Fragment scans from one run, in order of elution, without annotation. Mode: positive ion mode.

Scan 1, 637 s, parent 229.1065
155.085; 100
171.083; 73
128.060; 63
168.093; 59
153.069; 59
141.070; 57
143.084; 53
129.068; 37
211.115; 37
145.064; 36
142.073; 36
91.053; 31
183.076; 23
115.055; 23
131.083; 22
156.088; 16
144.096; 15
117.068; 15

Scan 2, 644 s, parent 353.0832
135.042; 100
149.024; 15
136.045; 11
323.090; 6
288.166; 4
204.079; 4
81.066; 3
109.099; 3

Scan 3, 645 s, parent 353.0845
135.044; 100
149.022; 13
136.048; 10
323.090; 6
323.137; 4
151.076; 3
203.069; 3
147.117; 2
180.112; 2
147.162; 2

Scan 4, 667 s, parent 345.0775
330.073; 100
312.061; 34
284.067; 23
331.077; 10
329.065; 9
313.068; 7
315.044; 5
109.893; 5
301.065; 5
151.064; 4
312.157; 4

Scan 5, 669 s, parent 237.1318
131.086; 100
105.070; 73
117.069; 43
71.050; 36
91.055; 35
81.072; 35
147.115; 25
107.085; 23
149.130; 23
145.106; 22
93.069; 20
132.088; 20
133.098; 20
175.113; 17
67.055; 15
121.103; 14
173.129; 14
159.122; 14

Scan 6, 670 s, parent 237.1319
131.085; 100
105.070; 82
147.115; 45
91.054; 34
149.132; 32
71.047; 32
93.071; 29
117.069; 24
81.069; 23
79.053; 23
173.131; 21
67.053; 20
145.101; 19
107.085; 18
119.085; 17
133.099; 16
95.086; 16
163.115; 15

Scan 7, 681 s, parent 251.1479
95.086; 100
215.140; 19
159.077; 14
145.101; 12
131.087; 10
173.095; 9
187.151; 9
159.116; 8
161.093; 7
93.067; 6
96.090; 6
205.151; 6
185.145; 5
81.070; 5
157.102; 4
105.067; 4
67.054; 4
182.128; 4

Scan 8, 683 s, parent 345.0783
312.063; 100
330.073; 74
329.068; 64
311.051; 34
295.058; 32
315.054; 25
287.053; 24
313.063; 21
331.087; 20
284.072; 16
269.073; 14
121.026; 11
219.050; 7
300.068; 7
283.060; 6
288.057; 6
168.094; 6
314.067; 6

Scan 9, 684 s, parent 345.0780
312.062; 100
329.065; 67
330.072; 63
311.053; 33
287.054; 27
295.061; 26
313.067; 20
284.065; 20
315.050; 19
331.073; 12
269.044; 12
288.058; 7
314.065; 6
297.036; 5
302.074; 4
296.073; 4
300.065; 4
316.062; 4

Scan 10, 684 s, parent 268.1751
95.085; 100
215.143; 68
205.159; 19
173.099; 18
197.133; 17
187.143; 13
96.084; 11
107.086; 10
145.102; 10
216.150; 10
105.072; 9
159.116; 8
67.055; 8
93.068; 7
159.078; 6
143.081; 6
163.152; 6
108.084; 5

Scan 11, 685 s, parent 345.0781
312.063; 100
330.074; 61
329.066; 56
311.055; 32
287.056; 30
315.052; 22
313.067; 18
284.068; 18
295.060; 18
269.046; 13
331.078; 12
300.062; 5
285.066; 5
296.063; 5
288.061; 4
316.051; 4
121.027; 3
301.068; 3

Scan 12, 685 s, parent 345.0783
312.062; 100
330.073; 66
329.066; 51
287.055; 34
311.056; 25
313.068; 20
295.060; 18
315.052; 16
284.068; 15
269.045; 12
331.075; 11
288.058; 5
300.064; 5
285.066; 4
316.055; 4
121.029; 3
296.062; 3
301.076; 3

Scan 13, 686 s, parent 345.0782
312.062; 100
330.073; 65
329.065; 58
287.055; 32
311.056; 24
295.061; 20
313.065; 19
315.050; 16
284.068; 15
269.045; 13
331.076; 11
288.058; 5
300.062; 4
316.052; 3
285.073; 3
283.060; 3
266.058; 3
121.030; 3

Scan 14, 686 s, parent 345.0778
312.062; 100
329.065; 60
330.072; 59
287.055; 31
311.054; 25
295.060; 22
313.066; 18
284.067; 18
315.049; 14
269.045; 14
331.074; 10
316.057; 4
288.058; 4
296.060; 3
285.070; 3
300.064; 3
283.060; 3
301.070; 3

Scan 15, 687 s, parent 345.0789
312.063; 100
330.072; 63
329.066; 52
287.055; 27
311.055; 25
295.059; 18
313.068; 17
315.051; 14
284.067; 14
269.043; 12
331.075; 9
296.064; 4
285.071; 4
288.055; 3
316.050; 3
301.068; 3
300.064; 3
283.062; 2

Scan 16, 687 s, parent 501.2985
233.154; 100
215.142; 64
187.149; 49
251.166; 16
234.160; 12
216.146; 11
205.159; 11
188.153; 7
447.281; 4
465.287; 4
131.085; 3
145.107; 3
235.159; 3
252.161; 3
213.129; 3
185.131; 2
163.109; 2
231.134; 2

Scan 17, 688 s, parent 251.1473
187.148; 100
145.101; 95
131.085; 72
159.117; 28
105.069; 26
95.086; 18
119.086; 18
93.070; 17
91.054; 17
107.085; 16
188.152; 15
133.100; 15
143.084; 15
81.071; 13
132.088; 12
146.104; 11
117.070; 11
155.084; 11

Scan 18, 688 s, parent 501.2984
233.154; 100
215.143; 56
187.148; 46
251.165; 15
234.156; 14
216.148; 9
205.158; 8
188.151; 7
465.298; 4
197.132; 3
145.101; 3
252.169; 3
185.132; 2
131.085; 2
163.111; 2
206.162; 1
466.300; 1
213.126; 1

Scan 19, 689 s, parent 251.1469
187.148; 100
145.101; 92
131.086; 80
105.070; 31
159.117; 31
93.071; 20
119.086; 18
95.085; 18
81.069; 16
107.086; 15
143.086; 15
91.055; 15
117.069; 14
146.105; 14
215.143; 13
188.151; 11
197.132; 11
155.087; 10

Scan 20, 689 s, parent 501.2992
233.153; 100
215.142; 60
187.148; 48
251.164; 18
234.157; 16
216.146; 9
205.158; 9
188.151; 7
465.301; 3
185.131; 3
145.100; 3
131.084; 3
252.167; 2
163.111; 2
213.126; 2
197.132; 2
206.164; 1
447.289; 1

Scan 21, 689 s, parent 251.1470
187.148; 100
145.101; 96
131.086; 82
105.070; 33
159.117; 32
119.085; 23
93.070; 20
143.085; 19
95.085; 17
188.152; 16
81.069; 16
107.086; 15
91.055; 14
117.069; 13
146.106; 12
215.142; 12
79.054; 10
197.133; 10

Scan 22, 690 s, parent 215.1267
131.086; 100
145.102; 93
143.084; 88
155.085; 75
187.146; 74
159.114; 54
105.069; 39
129.069; 38
197.133; 36
117.069; 31
171.118; 30
169.101; 29
128.061; 29
173.096; 27
157.098; 25
182.107; 25
144.091; 23
91.056; 22

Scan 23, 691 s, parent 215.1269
145.101; 100
131.086; 73
155.085; 61
143.084; 59
187.148; 47
197.134; 33
105.069; 33
159.116; 30
91.054; 27
169.101; 25
117.070; 23
129.069; 22
182.107; 21
119.086; 20
146.105; 20
171.117; 18
157.101; 18
128.061; 18

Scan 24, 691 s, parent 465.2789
187.148; 100
215.142; 97
213.126; 46
232.144; 30
185.133; 29
216.148; 21
231.139; 21
447.281; 20
199.150; 18
145.102; 18
233.153; 18
105.070; 15
131.086; 15
188.151; 14
230.130; 11
217.163; 10
171.115; 10
175.113; 9

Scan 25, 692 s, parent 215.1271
145.101; 100
131.086; 83
143.085; 69
155.084; 55
187.147; 50
159.116; 42
129.068; 33
91.055; 32
171.117; 31
105.070; 30
197.134; 30
119.084; 29
93.070; 22
117.069; 22
157.097; 22
128.060; 22
132.088; 20
144.090; 18

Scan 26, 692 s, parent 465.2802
187.149; 100
215.142; 80
213.128; 37
185.133; 26
447.287; 22
231.138; 20
199.145; 18
216.146; 17
233.152; 17
232.146; 16
145.101; 16
188.153; 15
217.157; 14
131.085; 12
199.109; 11
95.088; 10
175.108; 10
230.131; 7

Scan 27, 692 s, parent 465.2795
187.148; 100
215.143; 70
213.130; 37
199.147; 24
185.132; 23
131.086; 21
232.149; 19
233.153; 19
145.102; 18
231.136; 17
447.289; 16
188.153; 15
217.156; 15
216.148; 14
199.112; 12
448.295; 10
105.070; 9
147.117; 8

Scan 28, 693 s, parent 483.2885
187.149; 100
215.142; 80
213.126; 34
465.298; 30
233.148; 29
185.132; 25
231.138; 23
447.288; 23
217.161; 18
145.101; 14
131.087; 14
216.151; 12
199.147; 10
199.115; 10
217.117; 10
201.166; 9
466.323; 9
189.162; 8

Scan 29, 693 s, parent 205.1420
145.101; 100
131.085; 89
105.071; 85
91.055; 84
93.070; 72
119.084; 47
81.069; 41
117.070; 40
79.054; 40
67.054; 38
107.085; 37
95.085; 36
187.151; 33
95.049; 31
146.104; 23
159.116; 22
65.039; 19
77.042; 19

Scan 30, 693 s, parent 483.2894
187.148; 100
215.144; 76
213.126; 52
465.302; 42
233.154; 28
199.140; 25
231.137; 20
447.284; 20
185.127; 20
466.305; 15
201.158; 15
216.150; 14
145.110; 11
175.116; 11
217.146; 10
105.068; 10
188.149; 9
131.083; 9

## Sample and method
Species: Eremophila interstans
MS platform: micrOTOF-Q II
Phylogenetic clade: h
Material: leaf extract
Setting: eremean
Dataset: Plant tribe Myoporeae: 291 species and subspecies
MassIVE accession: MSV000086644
